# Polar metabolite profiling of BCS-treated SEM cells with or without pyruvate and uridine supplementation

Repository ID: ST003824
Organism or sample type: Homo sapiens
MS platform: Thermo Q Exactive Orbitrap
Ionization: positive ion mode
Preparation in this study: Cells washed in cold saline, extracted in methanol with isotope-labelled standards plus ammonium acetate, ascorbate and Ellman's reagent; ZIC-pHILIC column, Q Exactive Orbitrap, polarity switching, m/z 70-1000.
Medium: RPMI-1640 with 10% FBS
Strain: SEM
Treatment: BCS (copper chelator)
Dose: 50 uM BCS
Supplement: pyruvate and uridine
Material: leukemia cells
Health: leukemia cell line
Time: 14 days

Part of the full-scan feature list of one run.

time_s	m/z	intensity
1085	946.784	1.5e5
1085	960.250	1.5e5
1085	73.195	1.4e5
1085	86.974	1.4e5
1085	185.114	1.3e5
1085	812.297	1.3e5
1085	236.933	1.2e5
1085	103.194	8.7e4
1087	601.845	5.4e5
1087	274.935	5.4e5
1087	751.765	5.3e5
1087	234.927	5.1e5
1087	815.741	4.7e5
1087	274.922	4.3e5
1087	972.713	3.7e5
1087	961.721	3.6e5
1087	497.854	3.5e5
1087	805.754	3.3e5
1087	73.196	3.1e5
1087	930.724	2.8e5
1087	792.287	2.7e5
1087	128.936	2.6e5
1087	666.318	2.6e5
1087	413.858	2.6e5
1087	273.167	2.5e5
1087	949.258	2.5e5
1087	128.966	2.4e5
1087	722.773	2.3e5
1087	553.312	2.3e5
1087	899.723	2.2e5
1087	781.296	2.1e5
1087	624.325	2.1e5
1087	655.326	2.1e5
1087	943.682	2.1e5
1087	528.853	1.9e5
1087	750.294	1.9e5
1087	75.200	1.8e5
1087	315.904	1.8e5
1087	992.722	1.8e5
1087	235.014	1.7e5
1087	898.251	1.7e5
1087	644.335	1.6e5
1087	859.701	1.6e5
1087	559.853	1.5e5
1087	213.109	1.5e5
1087	816.243	1.5e5
1087	275.030	1.4e5
1087	199.169	1.3e5
1087	266.943	1.3e5
1087	210.942	1.0e5
1088	572.802	5.7e5
1088	941.710	4.8e5
1088	593.830	4.6e5
1088	699.790	4.1e5
1088	465.884	3.8e5
1088	979.758	3.6e5
1088	477.844	3.4e5
1088	876.269	3.3e5
1088	845.268	2.8e5
1088	128.968	2.7e5
1088	613.333	2.7e5
1088	340.863	2.7e5
1088	657.299	2.6e5
1088	168.938	2.5e5
1088	688.796	2.2e5
1088	380.847	2.1e5
1088	743.755	2.1e5
1088	302.904	2.1e5
1088	822.735	2.1e5
1088	462.876	1.8e5
1088	766.734	1.7e5
1088	149.117	1.5e5
1088	84.970	1.4e5
1088	209.972	1.4e5
1088	408.867	1.3e5
1088	635.816	1.2e5
1088	111.055	1.2e5
1088	72.757	9.3e4
1090	128.915	5.7e5
1090	128.993	5.5e5
1090	677.305	2.3e5
1090	528.886	1.5e5
1090	719.797	1.4e5
1090	70.315	1.2e5
1090	296.926	1.2e5
1090	162.953	1.1e5
1091	319.902	5.4e5
1091	835.751	4.2e5
1091	674.830	4.2e5
1091	404.884	3.4e5
1091	572.818	2.9e5
1091	413.264	2.7e5
1091	907.271	2.5e5
1091	633.845	2.5e5
1091	761.285	2.4e5
1091	532.832	2.3e5
1091	128.972	2.1e5
1091	730.288	1.9e5
1091	484.842	1.5e5
1091	647.779	1.4e5
1093	128.961	4.3e5
1093	466.885	2.2e5
1093	866.717	2.1e5
1093	234.901	2.0e5
1094	212.032	1.5e5
1094	159.185	1.2e5
1094	136.112	1.0e5
1094	218.110	9.4e4
1094	98.984	8.6e4
1095	102.055	1.7e5
1095	421.868	1.3e5
1095	141.138	1.0e5
1095	250.999	9.9e4
1097	484.894	1.3e5
1097	753.737	1.2e5
1097	83.060	1.1e5
1097	378.877	1.1e5
1097	75.100	8.5e4
1098	273.167	1.2e5
1098	124.087	1.1e5
1098	147.168	9.4e4
1098	536.165	8.9e4
1098	414.848	8.5e4
1098	421.333	7.9e4
1100	140.971	2.8e5
1100	286.927	1.6e5
1100	163.075	1.3e5
1100	117.091	8.1e4
1100	101.071	6.0e4
1100	172.096	5.6e4
1100	97.076	5.4e4
1101	128.993	2.2e5
1101	205.085	1.8e5
1101	296.130	7.6e4
1101	233.174	6.9e4
1101	142.122	5.6e4
1101	123.116	5.1e4
1103	180.964	2.3e5
1103	194.117	1.3e5
1103	186.944	1.1e5
1103	226.936	9.9e4
1103	100.075	5.8e4
1103	143.154	5.7e4
1103	167.033	5.4e4
1103	235.153	4.9e4
1103	91.054	4.4e4
1104	172.152	1.1e5
1104	136.062	1.0e5
1104	167.106	7.3e4
1104	205.191	5.1e4
1104	136.075	5.0e4
1104	287.221	5.0e4
1104	293.174	4.6e4
1104	87.044	3.8e4
1106	674.740	1.5e5
1106	436.839	1.1e5
1106	393.289	6.1e4
1106	162.929	5.9e4
1106	648.816	5.5e4
1106	684.195	5.5e4
1106	115.075	5.4e4
1106	139.075	4.9e4
1106	732.797	4.8e4
1106	611.179	4.2e4
1107	462.819	5.3e5
1107	568.781	3.2e5
1107	502.812	3.1e5
1107	418.855	2.7e5
1107	524.819	1.5e5
1107	608.775	1.5e5
1107	630.779	1.4e5
1107	546.803	1.3e5
1107	608.801	1.2e5
1107	670.800	1.2e5
1107	652.762	1.2e5
1107	586.818	9.3e4
1107	714.761	9.1e4
1107	820.726	7.3e4
1107	398.844	6.5e4
1107	115.094	6.2e4
1107	798.741	5.8e4
1107	452.320	5.4e4
1107	139.112	5.1e4
1107	118.122	5.0e4
1107	758.721	4.8e4
1107	177.148	4.6e4
1107	714.733	4.2e4
1107	133.086	3.8e4
1109	334.873	4.6e5
1109	224.912	2.8e5
1109	440.836	2.1e5
1109	312.891	1.9e5
1109	331.001	1.7e5
1109	480.855	1.5e5
1109	268.902	1.4e5
1109	330.875	1.2e5
1109	502.838	1.2e5
1109	228.909	1.0e5
1109	692.777	9.4e4
1109	144.933	9.3e4
